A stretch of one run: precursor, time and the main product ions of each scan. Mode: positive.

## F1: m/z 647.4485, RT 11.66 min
Ion m/z	Int.
193.051	6.1
195.068	3.4
211.061	15.1
213.077	2.6
363.178	5.6
423.200	9.1
424.202	2.7
475.302	7.2
535.322	14.9
536.324	5.2
537.342	2.8
587.431	4.5
589.437	2.7
647.449	100.0

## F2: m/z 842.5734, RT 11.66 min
Ion m/z	Int.
291.121	5.7
300.160	8.9
301.163	5.1
318.169	11.0
328.155	10.8
346.166	22.5
347.164	9.6
364.176	7.7
365.175	5.7
730.443	5.5
782.557	6.6
783.554	7.4
784.575	5.1
842.573	100.0

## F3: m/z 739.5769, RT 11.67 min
Ion m/z	Int.
233.082	40.4
244.133	29.1
251.093	58.4
269.102	89.1
290.139	46.2
308.150	84.6
381.226	42.1
438.283	27.8
550.410	31.9
572.394	56.3
630.399	30.2
632.410	34.0
684.515	100.0
685.516	25.7

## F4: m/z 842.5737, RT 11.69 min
Ion m/z	Int.
254.155	3.8
272.168	4.4
282.149	3.7
300.161	11.4
318.172	8.4
328.155	3.2
346.166	19.7
347.170	4.4
364.176	6.1
670.430	5.6
730.454	4.7
782.557	8.4
783.558	4.4
842.577	100.0

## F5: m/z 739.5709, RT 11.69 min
Ion m/z	Int.
244.132	23.2
251.092	24.5
262.146	43.5
269.101	22.9
290.142	38.7
306.136	25.6
308.150	100.0
550.410	26.8
572.394	27.9
575.427	40.6
630.398	40.8
631.407	25.8
632.413	41.9
684.517	94.4

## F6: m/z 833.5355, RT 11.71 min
Ion m/z	Int.
231.102	15.8
249.114	46.7
259.098	38.2
277.109	83.6
278.116	20.9
295.118	100.0
296.122	22.0
300.163	17.9
334.167	19.8
346.163	18.5
829.586	26.6
830.582	72.1
831.581	40.1
833.537	97.3

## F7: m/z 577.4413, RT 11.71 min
Ion m/z	Int.
172.123	3.8
187.142	7.8
195.100	4.0
233.151	3.8
253.144	3.3
295.190	16.6
296.195	9.7
463.304	6.0
535.393	5.1
536.402	5.6
574.400	5.8
575.423	25.5
577.445	100.0

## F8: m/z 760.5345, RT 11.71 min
Ion m/z	Int.
236.240	11.7
254.245	16.3
272.257	8.5
318.169	12.7
346.169	12.4
408.238	8.1
548.390	11.9
582.551	10.2
600.557	58.3
601.556	12.2
648.411	10.2
757.560	38.8
758.570	21.8
760.537	100.0

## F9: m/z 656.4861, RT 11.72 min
Ion m/z	Int.
179.071	16.7
197.081	22.1
207.067	30.0
225.076	69.8
226.081	18.9
337.198	21.6
377.197	16.4
437.212	33.0
467.337	33.6
468.343	16.0
544.358	17.3
549.340	66.0
601.450	18.4
656.491	100.0

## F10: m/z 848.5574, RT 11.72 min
Ion m/z	Int.
287.099	11.6
291.122	10.6
309.134	10.4
310.140	10.8
319.175	10.6
339.108	11.2
346.166	15.4
672.436	12.0
784.563	20.9
785.571	12.0
844.586	100.0
845.585	37.1
846.575	18.9
848.568	35.0

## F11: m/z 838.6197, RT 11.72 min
Ion m/z	Int.
272.165	13.0
282.150	16.7
300.161	31.2
318.172	32.9
328.154	15.2
346.167	100.0
347.171	10.4
364.177	20.1
558.311	10.2
670.429	21.3
722.533	8.4
730.452	16.7
782.554	39.5
783.563	15.5

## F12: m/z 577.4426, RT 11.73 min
Ion m/z	Int.
237.146	7.1
253.145	2.8
295.186	13.9
296.191	4.8
515.405	2.0
535.397	5.5
536.397	2.8
574.436	1.6
575.425	11.0
577.443	100.0

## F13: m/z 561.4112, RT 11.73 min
Ion m/z	Int.
182.195	4.8
337.161	6.8
385.248	4.6
449.284	11.8
451.290	9.4
536.423	6.6
558.572	5.0
559.378	8.6
559.472	6.2
559.515	7.1
559.594	4.8
561.409	100.0

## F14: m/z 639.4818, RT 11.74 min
Ion m/z	Int.
151.076	18.1
179.073	10.8
197.082	22.3
207.067	14.4
208.070	6.6
225.076	100.0
226.080	13.0
243.086	8.6
264.122	6.1
282.131	7.3
337.204	11.0
355.212	12.1
467.336	32.5
468.342	9.9

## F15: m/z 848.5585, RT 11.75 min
Ion m/z	Int.
223.063	11.9
299.060	11.8
346.166	13.7
355.069	16.3
371.102	19.5
372.104	15.3
445.129	13.0
661.471	11.9
784.578	21.1
785.576	20.8
844.583	100.0
845.588	55.7
846.590	20.4
848.561	32.1

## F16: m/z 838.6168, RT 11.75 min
Ion m/z	Int.
254.155	10.1
282.150	13.6
300.160	28.5
318.171	23.2
328.153	15.4
346.165	100.0
347.167	15.2
364.174	18.5
558.304	10.1
670.426	20.8
722.524	8.5
730.456	18.2
782.555	62.3
783.568	13.9

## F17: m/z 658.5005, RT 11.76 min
Ion m/z	Int.
161.060	12.0
179.071	21.4
207.065	32.3
225.077	100.0
377.194	24.8
437.215	15.5
489.318	45.2
546.374	13.0
549.339	44.6
550.344	13.9
601.442	40.1
602.445	11.6
656.484	26.5
658.500	59.1

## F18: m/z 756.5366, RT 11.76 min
Ion m/z	Int.
256.133	14.3
274.142	5.1
292.157	5.4
302.135	5.6
320.148	22.2
321.149	5.6
472.266	9.9
584.392	10.3
644.407	6.4
645.428	4.9
696.510	8.8
697.517	8.0
753.567	5.0
756.535	100.0

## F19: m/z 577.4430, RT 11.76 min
Ion m/z	Int.
133.064	12.7
179.072	9.9
207.064	14.2
225.078	33.7
244.094	11.1
295.190	27.3
296.188	14.2
355.204	11.1
356.204	11.0
535.402	9.8
575.381	10.6
575.425	32.5
575.485	8.8
577.445	100.0

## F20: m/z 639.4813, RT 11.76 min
Ion m/z	Int.
151.074	14.5
161.058	18.8
179.069	33.9
189.054	9.0
197.082	6.9
207.065	16.9
225.076	100.0
226.080	15.4
243.085	26.2
264.123	12.0
337.201	9.3
355.209	31.2
356.216	15.8
467.336	24.4

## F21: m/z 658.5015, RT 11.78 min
Ion m/z	Int.
161.060	15.9
179.071	16.1
189.055	13.2
207.066	33.0
225.077	100.0
226.079	8.9
377.194	19.2
489.320	46.2
490.322	10.1
546.375	11.2
549.340	29.9
601.444	41.2
602.447	10.8
658.502	47.9

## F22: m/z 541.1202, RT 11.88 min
Ion m/z	Int.
149.044	5.4
169.051	3.3
283.040	3.5
300.062	5.8
301.056	2.9
302.072	6.0
363.224	4.8
417.042	5.4
418.020	3.5
505.102	4.9
506.116	4.2
522.142	3.0
538.560	4.4
541.121	100.0

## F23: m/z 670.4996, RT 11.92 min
Ion m/z	Int.
177.084	12.0
334.128	5.8
428.231	6.5
446.252	16.4
447.257	9.0
497.381	5.4
558.375	32.2
559.387	12.1
577.892	7.8
670.506	100.0

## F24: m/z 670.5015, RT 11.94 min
Ion m/z	Int.
273.183	0.9
316.117	1.5
334.128	7.4
335.138	1.1
428.241	2.8
429.243	1.4
446.253	12.3
447.255	4.4
448.262	1.2
558.378	22.9
559.382	9.3
560.384	3.9
643.509	0.9
670.505	100.0

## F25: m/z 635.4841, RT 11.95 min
Ion m/z	Int.
225.079	4.3
295.185	4.8
337.207	4.4
353.231	20.8
354.231	7.3
467.335	3.8
593.435	5.9
594.436	4.1
632.561	3.9
633.465	7.7
635.489	100.0

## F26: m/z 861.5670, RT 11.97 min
Ion m/z	Int.
217.110	16.2
275.088	11.5
287.088	14.1
293.101	23.6
311.114	14.5
333.099	11.8
351.113	23.0
575.425	15.6
801.551	16.9
802.547	15.4
803.568	12.2
804.564	15.6
859.613	11.2
861.571	100.0

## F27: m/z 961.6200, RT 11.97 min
Ion m/z	Int.
285.106	7.9
331.119	9.4
349.131	27.6
360.187	9.6
388.178	9.2
406.194	8.8
409.144	7.5
424.186	7.6
898.637	9.9
902.603	7.3
957.654	8.5
958.657	100.0
959.655	58.6
961.624	77.8

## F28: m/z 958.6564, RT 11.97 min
Ion m/z	Int.
303.128	7.9
310.141	7.8
349.126	29.3
350.129	11.9
360.181	8.2
367.137	11.1
388.179	14.0
406.186	11.2
407.190	9.2
898.643	17.3
901.610	7.7
902.622	13.1
956.645	28.0
958.660	100.0

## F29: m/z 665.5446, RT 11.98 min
Ion m/z	Int.
174.130	8.3
204.140	13.8
248.128	13.3
276.124	19.3
277.125	8.1
294.133	39.0
334.127	12.0
406.260	11.6
428.244	12.7
446.252	60.4
558.376	100.0
559.387	8.7
662.482	12.7
663.485	10.3

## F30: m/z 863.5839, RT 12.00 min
Ion m/z	Int.
265.110	11.0
293.098	14.6
305.099	11.4
311.116	27.1
351.104	15.9
575.429	15.1
576.430	10.0
751.465	10.4
802.546	14.7
803.562	14.4
804.580	8.5
859.610	10.5
861.567	86.8
863.581	100.0

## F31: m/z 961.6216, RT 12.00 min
Ion m/z	Int.
321.134	6.2
331.114	13.1
349.126	35.0
388.185	6.6
406.189	6.8
575.429	5.9
898.646	10.8
899.628	15.0
901.597	13.9
902.604	8.6
957.634	10.4
958.653	70.6
959.660	63.2
961.618	100.0

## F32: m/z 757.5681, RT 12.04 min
Ion m/z	Int.
223.064	5.4
299.062	3.9
320.151	4.1
403.261	4.6
431.252	7.1
432.239	8.5
515.381	9.5
516.384	4.3
533.324	4.8
543.382	6.9
544.366	4.8
645.445	15.2
646.452	4.5
757.573	100.0

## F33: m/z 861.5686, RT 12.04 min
Ion m/z	Int.
237.111	12.3
247.101	16.4
275.093	11.5
293.106	18.9
294.180	11.5
305.101	11.2
309.097	13.2
311.116	25.6
333.094	13.5
691.519	11.7
803.553	12.1
858.607	18.2
859.611	18.4
861.571	100.0

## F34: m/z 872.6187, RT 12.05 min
Ion m/z	Int.
249.107	10.1
305.102	10.2
323.118	37.8
334.164	12.3
374.199	9.4
420.206	18.3
700.489	9.4
760.505	13.5
763.451	12.1
815.566	13.6
816.586	11.1
844.610	9.1
870.603	68.8
872.621	100.0

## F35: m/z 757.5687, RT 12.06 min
Ion m/z	Int.
223.067	4.2
281.049	6.1
431.249	10.0
432.240	7.0
433.244	4.8
515.386	11.7
516.385	10.0
533.325	3.3
543.377	4.4
544.363	3.3
561.385	5.4
645.447	11.7
646.450	8.2
757.571	100.0

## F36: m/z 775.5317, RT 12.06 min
Ion m/z	Int.
193.090	2.8
268.275	3.4
285.105	2.7
491.263	2.7
534.286	2.7
551.281	5.4
589.343	2.6
607.348	4.6
614.577	4.4
663.407	19.3
664.409	6.1
719.447	3.4
773.179	2.6
775.536	100.0

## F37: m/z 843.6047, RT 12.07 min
Ion m/z	Int.
277.154	6.1
305.157	14.4
306.204	6.1
392.165	6.8
417.281	5.7
649.472	5.6
731.488	8.4
732.480	8.3
761.606	9.1
762.608	5.4
775.537	9.1
783.588	10.7
784.599	5.4
843.609	100.0

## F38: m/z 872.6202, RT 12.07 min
Ion m/z	Int.
274.153	7.1
305.097	6.8
323.119	20.6
324.117	7.3
362.155	7.0
420.195	9.1
703.447	9.8
760.489	9.1
812.607	9.6
813.616	7.2
815.570	12.1
816.559	10.1
870.613	38.7
872.627	100.0

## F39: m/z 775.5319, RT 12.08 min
Ion m/z	Int.
265.073	3.9
267.086	4.9
268.265	2.6
285.097	3.0
335.219	2.7
551.291	2.5
614.574	3.4
663.407	23.8
664.414	8.6
665.420	6.8
717.538	3.4
719.466	4.2
773.657	3.4
775.534	100.0

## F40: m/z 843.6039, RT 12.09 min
Ion m/z	Int.
305.147	4.5
435.285	3.8
497.336	3.8
541.410	5.4
602.407	4.0
671.461	7.5
731.493	8.2
763.604	6.5
775.531	3.8
783.582	7.9
784.589	16.1
785.578	4.0
841.598	7.0
843.604	100.0

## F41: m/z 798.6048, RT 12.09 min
Ion m/z	Int.
217.115	7.8
308.085	6.4
488.316	7.3
569.354	7.3
691.525	11.6
795.547	8.0
795.590	8.6
796.626	6.9
798.608	100.0

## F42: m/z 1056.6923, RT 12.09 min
Ion m/z	Int.
371.196	7.6
398.190	6.2
408.184	5.8
416.213	9.5
426.195	5.2
518.253	5.1
885.553	6.1
992.568	7.6
996.684	6.3
997.676	11.5
1053.727	6.7
1056.694	100.0

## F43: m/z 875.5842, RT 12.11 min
Ion m/z	Int.
259.098	11.2
277.108	9.6
305.103	17.2
323.112	44.9
324.113	6.1
703.435	7.5
763.465	6.1
812.589	10.1
813.604	5.5
815.562	19.5
816.564	10.9
872.615	68.8
873.621	42.2
875.581	100.0

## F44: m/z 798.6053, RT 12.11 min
Ion m/z	Int.
176.139	5.2
796.555	3.9
796.777	3.5
797.088	5.2
798.603	100.0

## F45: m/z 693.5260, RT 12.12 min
Ion m/z	Int.
353.233	4.5
411.265	9.4
691.485	9.4
693.526	100.0

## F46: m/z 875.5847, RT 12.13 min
Ion m/z	Int.
259.096	6.6
277.107	5.3
305.104	22.7
323.111	24.9
324.117	5.8
362.159	5.6
700.470	7.3
812.597	6.3
813.600	6.9
815.560	21.7
816.565	7.6
872.619	61.0
873.620	34.7
875.583	100.0

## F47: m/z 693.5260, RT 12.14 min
Ion m/z	Int.
324.920	2.9
369.232	4.5
411.273	7.4
412.277	3.9
651.471	1.9
668.587	2.8
689.492	2.9
690.521	3.0
691.464	5.1
691.503	4.1
693.524	100.0

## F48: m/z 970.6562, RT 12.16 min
Ion m/z	Int.
326.170	6.9
336.162	8.5
344.192	8.8
354.166	11.8
373.176	7.2
400.176	9.1
418.190	17.7
738.499	7.3
798.613	8.8
910.635	14.0
911.641	7.3
912.647	6.9
967.686	8.9
970.657	100.0

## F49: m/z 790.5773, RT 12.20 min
Ion m/z	Int.
279.076	6.2
331.183	7.6
548.389	14.6
565.299	7.9
567.343	7.5
577.385	8.3
675.472	6.5
677.432	9.0
678.458	19.9
679.460	9.7
786.062	6.1
786.563	6.8
788.597	8.4
790.579	100.0

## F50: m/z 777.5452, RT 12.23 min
Ion m/z	Int.
193.083	8.4
221.081	31.0
249.075	27.7
265.070	18.1
266.078	14.2
267.087	50.0
268.086	11.3
285.093	23.5
391.291	8.9
663.409	11.0
664.414	9.0
665.429	15.2
775.532	81.3
777.550	100.0

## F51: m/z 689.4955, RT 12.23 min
Ion m/z	Int.
235.097	2.8
353.118	4.7
447.240	4.8
465.246	10.1
466.245	2.8
467.263	3.4
533.374	5.0
577.369	21.9
578.378	8.1
579.370	4.7
686.437	5.6
686.645	2.9
687.515	18.2
689.497	100.0

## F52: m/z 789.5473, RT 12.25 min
Ion m/z	Int.
235.098	7.6
279.088	14.5
348.183	5.3
505.271	5.3
565.299	7.1
675.452	6.2
677.423	20.0
678.437	8.7
679.443	5.2
729.529	8.3
730.535	4.7
786.581	23.2
787.587	13.4
789.548	100.0

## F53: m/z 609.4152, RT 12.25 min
Ion m/z	Int.
369.202	1.9
441.235	2.1
606.417	3.1
609.416	100.0

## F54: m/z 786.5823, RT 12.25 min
Ion m/z	Int.
122.100	7.5
235.098	13.3
279.085	24.3
505.277	7.8
562.333	11.7
565.309	11.9
672.441	9.2
674.457	13.4
675.464	11.0
677.425	36.4
678.438	14.9
729.533	13.3
784.571	21.5
786.583	100.0

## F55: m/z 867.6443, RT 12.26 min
Ion m/z	Int.
259.099	33.3
332.147	35.5
360.148	48.9
362.163	41.6
378.160	72.7
380.170	30.3
678.489	35.9
700.473	30.3
760.498	45.5
810.586	29.0
812.594	100.0
865.577	28.6
865.647	58.4
867.641	71.4

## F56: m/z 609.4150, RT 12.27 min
Ion m/z	Int.
369.206	3.1
370.203	1.1
400.450	1.0
441.229	2.6
442.233	0.8
443.228	1.4
589.440	0.7
605.419	0.8
606.425	1.3
606.684	0.9
609.416	100.0

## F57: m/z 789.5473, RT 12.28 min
Ion m/z	Int.
207.100	4.2
235.098	7.3
279.086	13.8
297.098	3.8
505.273	4.5
565.297	4.6
617.397	3.8
675.460	4.0
677.420	10.0
678.429	6.4
729.523	5.4
786.581	21.1
787.586	12.0
789.548	100.0

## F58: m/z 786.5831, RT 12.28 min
Ion m/z	Int.
235.098	14.8
279.086	40.3
297.095	11.6
353.160	9.1
505.278	10.4
565.297	8.6
617.404	16.9
674.455	15.7
675.457	9.6
677.423	36.6
678.430	13.7
729.523	23.8
784.571	14.9
786.582	100.0

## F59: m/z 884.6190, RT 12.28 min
Ion m/z	Int.
122.098	6.4
217.106	5.8
261.113	5.4
302.177	7.4
318.171	5.4
328.160	11.9
374.158	15.6
392.163	6.4
772.484	5.8
824.593	7.3
825.605	6.0
881.648	8.3
882.654	8.3
884.621	100.0

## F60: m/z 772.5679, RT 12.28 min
Ion m/z	Int.
166.099	11.5
207.133	14.1
222.161	10.5
279.157	9.9
293.164	7.6
322.215	13.0
335.220	32.3
336.221	11.2
391.282	46.9
392.289	11.6
424.268	8.0
519.365	25.0
663.405	11.3
772.568	100.0

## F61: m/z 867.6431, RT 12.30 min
Ion m/z	Int.
287.152	27.9
316.150	30.0
332.152	25.2
360.144	44.8
362.160	56.9
378.143	25.2
407.242	29.3
430.294	25.9
486.361	41.7
519.369	68.6
798.605	25.2
810.575	31.4
865.631	40.0
867.639	100.0

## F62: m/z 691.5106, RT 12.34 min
Ion m/z	Int.
353.118	1.6
355.142	1.7
465.248	6.0
466.244	1.4
467.266	5.5
468.270	1.8
523.336	1.4
577.373	10.3
578.375	1.4
579.390	20.2
580.390	5.2
581.396	2.2
689.499	20.5
691.515	100.0

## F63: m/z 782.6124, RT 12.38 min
Ion m/z	Int.
189.093	52.3
207.102	41.2
217.085	31.6
233.082	29.5
233.128	28.7
235.097	61.4
246.161	27.5
279.084	91.8
297.097	48.5
562.343	33.9
672.440	44.4
673.449	33.6
674.460	100.0
782.615	48.5

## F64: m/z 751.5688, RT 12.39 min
Ion m/z	Int.
276.111	3.1
338.886	3.3
403.266	2.6
428.269	3.8
469.313	13.3
470.310	3.7
709.376	9.1
709.471	2.8
709.545	3.5
710.376	6.7
711.379	4.7
712.391	3.5
749.538	5.6
751.567	100.0

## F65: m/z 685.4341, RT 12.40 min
Ion m/z	Int.
177.051	28.4
216.956	32.7
223.059	28.4
241.062	39.3
242.072	28.4
297.124	27.0
395.727	28.9
426.255	36.0
447.232	38.4
465.246	58.3
521.331	24.6
577.369	100.0
578.373	40.3
685.425	47.9

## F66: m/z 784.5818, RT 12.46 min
Ion m/z	Int.
205.086	10.5
233.082	37.5
235.097	7.8
251.093	23.0
261.078	17.1
279.088	100.0
280.092	6.0
297.098	27.3
595.421	7.5
617.405	14.0
677.425	9.5
707.541	6.6
729.525	27.7
784.571	9.7

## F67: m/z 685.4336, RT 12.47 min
Ion m/z	Int.
239.052	13.5
247.834	23.8
353.119	21.1
403.254	13.5
423.134	17.3
465.246	40.5
577.370	100.0
578.387	19.1
623.968	16.7
685.440	43.4

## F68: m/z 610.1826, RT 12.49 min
Ion m/z	Int.
149.042	12.5
221.084	26.9
239.096	31.8
241.094	11.8
266.997	17.5
281.051	28.9
285.008	25.4
286.006	19.0
299.060	34.7
300.065	12.8
355.070	100.0
356.073	30.2
357.070	21.1
610.183	54.6

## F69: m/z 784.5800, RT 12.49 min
Ion m/z	Int.
189.089	8.0
205.085	12.7
215.073	9.3
233.082	30.6
251.091	27.6
261.074	19.0
279.086	100.0
280.090	10.6
297.098	26.7
353.163	12.8
617.403	11.6
677.422	14.4
729.524	18.6
784.575	10.1

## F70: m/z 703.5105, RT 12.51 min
Ion m/z	Int.
181.088	2.2
367.140	1.7
405.347	2.4
461.249	1.9
479.257	7.8
480.263	3.9
535.336	2.1
591.384	19.0
592.389	4.8
593.392	3.0
645.496	2.3
700.544	1.5
700.607	1.7
703.508	100.0

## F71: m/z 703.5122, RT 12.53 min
Ion m/z	Int.
349.132	1.4
367.134	1.5
405.197	0.6
461.250	2.0
462.259	0.9
479.261	10.0
480.265	2.4
481.267	1.1
591.386	26.3
592.390	8.7
593.392	1.8
645.502	0.6
701.495	0.6
703.511	100.0

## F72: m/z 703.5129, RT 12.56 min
Ion m/z	Int.
349.131	0.9
367.136	1.4
461.256	1.5
479.265	8.5
480.267	2.1
481.265	0.5
517.314	1.0
535.322	0.8
591.391	21.9
592.392	8.1
593.398	1.5
647.452	0.9
703.517	100.0

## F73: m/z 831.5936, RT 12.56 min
Ion m/z	Int.
495.222	6.7
607.336	7.7
641.132	8.3
719.473	15.8
720.460	10.9
831.596	100.0

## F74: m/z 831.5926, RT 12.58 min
Ion m/z	Int.
150.127	14.8
249.189	7.7
506.673	8.4
590.347	5.5
608.355	5.4
680.294	7.5
704.498	4.9
719.480	9.2
720.455	5.1
720.518	9.2
827.595	5.7
831.594	100.0

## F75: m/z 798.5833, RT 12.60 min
Ion m/z	Int.
122.098	5.4
123.097	2.3
249.116	2.3
291.182	2.8
301.725	2.4
439.271	2.4
462.210	2.0
574.337	9.5
575.355	2.0
576.339	2.2
579.319	3.3
686.460	27.8
687.457	9.3
798.585	100.0

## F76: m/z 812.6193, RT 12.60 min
Ion m/z	Int.
130.096	7.2
130.160	35.0
136.118	11.3
233.078	8.6
439.285	8.4
509.427	7.2
519.441	7.5
593.403	7.8
703.511	40.3
704.512	26.8
705.514	9.8
809.611	74.5
810.608	31.9
812.616	100.0

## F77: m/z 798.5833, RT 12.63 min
Ion m/z	Int.
122.095	9.4
253.074	3.2
267.166	4.8
293.106	3.3
537.380	5.4
574.336	6.3
630.388	3.6
686.457	20.2
687.469	11.3
687.701	3.7
691.438	5.8
743.547	5.4
796.611	6.0
798.583	100.0

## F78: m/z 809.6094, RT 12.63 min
Ion m/z	Int.
128.103	5.7
130.159	12.0
181.089	4.6
233.077	4.9
279.097	4.5
325.087	5.2
455.236	6.0
519.368	5.8
527.348	6.5
528.364	3.9
703.512	19.6
705.485	3.9
806.540	4.8
809.608	100.0

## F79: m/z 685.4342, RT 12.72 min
Ion m/z	Int.
497.272	1.9
685.437	100.0

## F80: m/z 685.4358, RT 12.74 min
Ion m/z	Int.
685.439	100.0
685.679	0.5

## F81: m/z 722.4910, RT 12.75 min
Ion m/z	Int.
383.139	3.1
439.206	16.3
495.269	43.3
496.273	20.4
497.271	2.8
551.330	24.7
552.336	9.4
607.393	7.6
608.396	3.9
663.457	52.4
664.460	20.3
665.458	6.4
685.439	100.0
686.442	30.5

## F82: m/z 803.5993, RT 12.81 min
Ion m/z	Int.
87.108	10.0
137.114	8.0
146.118	6.3
214.158	10.1
311.290	6.8
649.488	8.4
799.417	7.6
800.619	8.1
801.559	14.2
802.076	5.5
803.605	100.0

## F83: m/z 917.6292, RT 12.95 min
Ion m/z	Int.
261.117	9.1
287.092	9.3
289.108	8.3
293.105	8.3
745.478	9.0
805.498	8.2
807.505	8.8
857.621	12.6
858.619	9.3
859.631	10.8
913.644	12.3
914.669	39.6
915.674	20.3
917.637	100.0

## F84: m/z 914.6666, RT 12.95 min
Ion m/z	Int.
287.090	18.9
351.111	41.4
361.240	22.9
384.186	27.8
407.166	27.3
462.292	19.4
676.499	26.9
693.412	19.4
801.550	20.7
805.491	39.6
806.515	32.2
857.611	27.3
912.650	44.0
914.667	100.0

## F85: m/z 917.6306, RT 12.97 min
Ion m/z	Int.
259.099	9.7
261.115	5.7
305.101	8.4
333.104	7.1
334.097	5.8
351.108	12.4
426.184	5.7
805.518	8.3
857.612	13.8
858.611	8.8
859.618	8.7
914.672	25.2
915.677	16.9
917.634	100.0

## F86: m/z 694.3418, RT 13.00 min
Ion m/z	Int.
449.174	4.3
575.357	3.5
597.254	6.1
637.287	9.1
638.286	5.0
639.284	5.8
640.284	4.0
653.317	100.0
653.416	4.9
654.322	47.9
655.315	51.4
655.510	6.4
656.318	29.7
657.335	5.1

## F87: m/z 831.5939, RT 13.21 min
Ion m/z	Int.
207.038	7.8
265.071	6.5
266.077	7.5
283.085	10.6
589.339	5.2
590.343	4.8
719.467	6.6
720.483	6.4
773.585	4.0
827.638	17.6
828.549	7.1
828.649	4.3
829.712	7.1
831.599	100.0

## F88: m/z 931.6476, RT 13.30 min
Ion m/z	Int.
277.112	9.7
305.108	16.7
323.113	27.7
324.114	21.0
381.180	10.5
755.523	11.7
760.505	10.0
868.660	14.3
871.633	13.9
872.621	11.0
927.678	16.4
928.685	54.8
929.690	50.2
931.651	100.0

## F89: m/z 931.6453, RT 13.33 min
Ion m/z	Int.
259.098	13.2
277.109	13.7
287.104	7.2
288.158	7.8
305.103	17.8
323.112	23.1
324.115	7.4
759.500	7.9
868.653	9.2
871.624	10.2
927.689	13.2
928.682	59.6
929.687	49.0
931.648	100.0

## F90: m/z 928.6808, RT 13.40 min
Ion m/z	Int.
177.106	8.9
259.102	17.1
288.159	12.2
305.103	23.5
323.116	71.9
341.127	10.7
362.158	13.1
759.504	19.9
819.535	9.4
868.676	16.5
871.635	39.3
872.645	10.0
926.673	27.2
928.691	100.0

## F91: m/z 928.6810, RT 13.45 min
Ion m/z	Int.
259.102	23.0
277.114	35.5
287.092	17.9
295.117	21.4
305.105	47.1
306.107	18.4
323.114	70.5
647.358	22.2
811.615	26.0
820.510	18.2
869.662	18.2
871.635	69.6
926.673	30.9
928.682	100.0

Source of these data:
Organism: Tunicata
MS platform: Bruker Maxis qTOF
Preparation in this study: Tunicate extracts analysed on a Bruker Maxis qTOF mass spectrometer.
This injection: material: tunicate extract; setting: South Africa marine collection; method: Bruker Maxis qTOF
Study: South African Tunicate Collection
